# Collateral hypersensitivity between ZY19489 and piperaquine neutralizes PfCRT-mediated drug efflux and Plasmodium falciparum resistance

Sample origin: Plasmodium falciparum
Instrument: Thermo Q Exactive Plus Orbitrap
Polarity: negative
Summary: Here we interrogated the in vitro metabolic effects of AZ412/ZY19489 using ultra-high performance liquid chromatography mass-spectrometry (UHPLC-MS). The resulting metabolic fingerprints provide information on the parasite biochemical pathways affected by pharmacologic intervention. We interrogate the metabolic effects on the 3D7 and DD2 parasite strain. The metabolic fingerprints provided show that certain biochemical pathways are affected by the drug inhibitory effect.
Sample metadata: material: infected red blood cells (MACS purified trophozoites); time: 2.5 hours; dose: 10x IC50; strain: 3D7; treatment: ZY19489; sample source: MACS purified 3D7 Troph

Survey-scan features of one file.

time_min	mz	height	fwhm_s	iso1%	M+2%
1.23	141.017	4.1e7	4	-	-
1.30	145.062	2.7e6	2	6	1
1.30	131.046	9.4e5	4	5	-
1.32	319.095	8.7e5	4	10	4
1.33	497.173	7.7e5	5	16	8
1.33	383.162	7.5e5	4	15	4
1.35	237.092	3.8e7	4	9	4
1.36	475.191	4.3e6	8	16	8
1.39	419.172	5.9e6	8	16	4
1.39	417.156	5.6e6	8	15	4
1.39	239.078	2.3e6	8	9	2
1.40	181.072	5.4e6	8	7	1
1.40	179.057	3.8e6	8	7	1
1.48	114.056	7.6e5	7	7	-
1.51	87.045	3.0e6	4	-	-
1.55	242.080	3.3e6	11	8	1
1.55	195.088	7.6e5	10	7	-
1.55	168.043	7.4e5	10	4	-
1.58	140.012	2.0e6	8	-	-
1.59	141.017	1.6e6	11	5	-
1.60	87.045	2.6e6	9	-	-
1.62	141.017	1.4e6	4	-	-
1.71	87.045	2.8e6	7	-	-
1.72	116.072	1.4e6	9	6	-
1.75	141.017	1.3e6	20	-	-
1.84	87.045	2.8e6	7	-	-
1.84	156.103	7.7e5	320	-	-
1.90	87.045	2.4e6	3	-	-
2.12	87.045	2.7e6	5	-	-
2.13	148.044	9.2e5	8	8	5
2.20	87.045	2.8e6	7	-	-
2.20	159.103	1.2e6	239	-	-
2.28	87.045	2.3e6	3	-	-
2.36	87.045	2.6e6	5	-	-
2.42	87.045	2.3e6	3	-	-
2.46	87.045	2.5e6	4	-	-
2.57	141.017	9.4e5	44	-	-
2.60	130.088	1.1e6	3	-	-
2.67	130.088	2.2e6	3	10	1
2.69	130.088	2.1e6	4	-	-
2.87	87.045	2.6e6	3	-	-
2.90	130.088	2.5e6	5	10	1
2.93	87.045	2.6e6	5	-	-
3.00	180.067	1.3e6	9	9	-
3.13	135.032	1.2e6	3	-	-
3.16	135.032	1.8e6	4	-	-
3.21	87.045	2.2e6	5	-	-
3.22	135.032	1.6e6	6	5	-
3.40	141.017	9.1e5	14	-	-
3.46	87.045	2.3e6	3	-	-
3.50	146.046	1.4e6	3	-	-
3.52	146.046	4.6e6	2	-	-
3.61	146.046	2.3e7	4	0	-
3.65	147.049	1.6e6	10	2	1
3.65	315.082	7.3e5	12	11	1
3.66	146.046	2.7e7	5	0	1
3.72	146.046	1.8e7	4	-	-
3.80	87.045	2.4e6	16	-	-
3.85	87.045	2.2e6	2	-	-
4.01	87.045	2.4e6	6	-	-
4.07	87.045	2.0e6	3	-	-
4.09	132.030	2.9e6	3	-	-
4.13	132.030	4.7e6	7	5	1
4.14	137.041	8.3e5	11	-	-
4.21	132.030	4.6e6	8	-	-
4.35	87.045	2.3e6	3	-	-
4.43	87.045	2.1e6	4	-	-
4.50	141.017	9.0e5	33	-	-
4.54	141.017	9.0e5	4	-	-
4.58	87.045	2.4e6	5	-	-
4.62	141.017	9.0e5	16	-	-
5.58	157.124	1.0e6	422	-	-
5.65	141.017	9.0e5	38	-	-
5.73	171.103	6.3e5	147	-	-
5.81	195.051	9.4e5	7	7	1
6.06	87.045	2.2e6	5	5	-
6.12	87.045	1.9e6	2	-	-
6.18	87.045	2.2e6	7	-	-
6.24	87.045	1.9e6	4	-	-
6.34	141.017	9.0e5	21	-	-
6.39	87.045	2.1e6	23	-	-
6.44	164.072	1.0e6	3	-	-
6.50	164.072	2.5e6	7	10	-
6.56	141.017	1.0e6	8	-	-
6.74	141.017	1.3e6	15	-	-
6.94	141.017	1.4e6	13	-	-
7.00	445.054	1.3e6	8	11	2
7.02	87.045	1.1e6	3	-	-
7.03	141.017	1.5e6	3	-	-
7.03	87.045	1.4e6	3	-	-
7.10	87.045	1.3e6	12	-	-
7.12	141.017	1.7e6	10	5	-
7.12	217.003	8.1e5	42	6	1
7.15	96.970	6.8e5	2	-	-
7.19	96.970	4.9e6	2	-	-
7.21	96.970	1.0e7	2	-	-
7.22	96.970	1.4e7	2	-	-
7.23	96.970	1.7e7	2	-	-
7.23	196.895	9.6e5	2	-	-
7.24	96.970	2.2e7	2	-	-
7.24	87.045	1.0e6	4	-	-
7.25	140.977	9.0e5	5	-	-
7.26	96.970	3.9e7	3	-	-
7.31	96.970	5.3e7	2	0	1
7.31	586.855	1.1e6	9	-	-
7.31	140.977	1.1e6	4	-	-
7.32	96.970	5.3e7	4	0	1
7.32	194.947	5.2e7	10	0	2
7.32	292.924	2.9e7	10	1	3
7.32	176.936	1.1e7	9	0	2
7.32	390.901	8.4e6	10	1	3
7.32	488.878	2.7e6	9	-	-
7.33	96.970	4.6e7	3	0	1
7.36	96.970	4.3e7	2	-	-
7.37	116.929	8.2e5	19	-	-
7.37	96.970	2.9e7	3	-	-
7.38	96.970	2.7e7	2	-	-
7.41	87.045	1.6e6	5	-	-
7.41	196.895	9.4e5	12	-	-
7.47	357.000	1.0e6	4	6	-
7.48	96.970	9.2e6	4	-	-
7.48	259.023	2.3e6	4	7	-
7.50	153.016	6.0e5	9	-	-
7.51	141.017	1.5e6	6	-	-
7.53	87.045	1.8e6	6	-	-
7.56	141.017	2.1e6	6	5	1
7.56	89.024	1.0e6	10	3	-
7.63	134.895	8.3e5	10	-	-
7.64	132.947	8.5e5	10	-	-
7.65	197.808	1.3e6	16	3	48
7.65	195.811	1.0e6	16	-	-
7.67	146.046	9.1e5	5	6	-
7.69	202.095	1.4e6	13	-	-
7.70	87.045	1.4e6	6	-	-
7.70	289.034	1.4e6	8	8	2
7.75	200.098	2.0e6	13	-	-
7.79	256.161	1.5e6	10	13	66
7.82	89.024	7.9e6	2	-	-
7.85	89.024	2.5e7	3	0	1
7.85	137.023	1.4e6	5	3	-
7.86	90.028	7.8e5	6	-	-
7.87	187.042	2.3e6	4	6	1
7.87	115.021	1.1e6	4	3	-
7.87	186.046	6.0e5	4	-	-
7.88	89.024	2.4e7	4	0	1
7.88	135.027	1.4e6	6	3	2
7.88	141.017	1.1e6	4	-	-
7.88	179.034	5.8e5	6	3	35
7.91	199.038	6.7e5	6	5	-
7.92	128.036	1.5e6	3	9	-
7.93	171.007	2.3e6	6	4	1
7.93	141.017	1.9e6	5	-	-
7.96	128.036	2.3e6	4	6	1
7.97	144.030	5.9e5	5	6	-
7.98	87.045	1.7e6	12	-	-
8.09	89.024	2.0e6	3	-	-
8.14	87.045	1.8e6	4	-	-
8.19	87.045	2.1e6	13	-	-
8.25	87.045	2.3e6	5	-	-
8.25	171.103	6.0e5	146	-	-
8.27	159.103	1.5e6	53	-	-
8.34	157.087	6.1e5	132	-	-
8.41	87.045	2.3e6	9	-	-
8.46	89.024	1.3e6	4	-	-
8.47	141.017	3.3e6	21	-	-
8.47	121.030	9.7e5	103	-	-
8.49	89.024	1.2e6	4	-	-
8.55	203.083	6.9e5	7	13	-
8.62	306.077	7.9e5	7	10	4
8.64	89.024	1.2e6	8	-	-
8.73	159.103	1.6e6	17	-	-
8.73	89.024	1.2e6	8	-	-
8.84	89.024	1.1e6	6	-	-
8.93	141.017	3.2e6	3	-	-
9.01	89.024	9.5e5	4	-	-
9.05	89.024	9.4e5	3	-	-
9.10	89.024	1.0e6	5	-	-
9.16	157.124	7.7e5	125	-	-
9.17	141.017	3.6e6	21	5	1
9.17	87.045	2.9e6	45	5	-
9.17	159.103	1.5e6	35	-	-
9.17	89.024	9.9e5	11	-	-
9.17	218.140	8.4e5	101	-	-
9.27	141.017	2.6e6	4	-	-
9.27	87.045	2.3e6	5	-	-
9.28	146.966	7.7e5	7	-	-
9.35	87.045	2.2e6	4	-	-
9.39	141.017	3.1e6	4	-	-
9.42	87.045	2.6e6	5	-	-
9.46	141.017	3.0e6	3	-	-
9.46	87.045	2.7e6	3	-	-
9.46	89.024	7.5e5	8	-	-
9.48	103.040	7.2e5	96	-	-
9.74	662.104	4.7e6	9	24	4
9.92	141.017	1.5e6	3	-	-
9.99	141.017	1.3e6	8	-	-
9.99	159.103	8.4e5	34	-	-
10.27	159.103	8.7e5	12	-	-
10.28	141.017	1.5e6	14	-	-
10.29	214.182	5.8e5	31	-	-
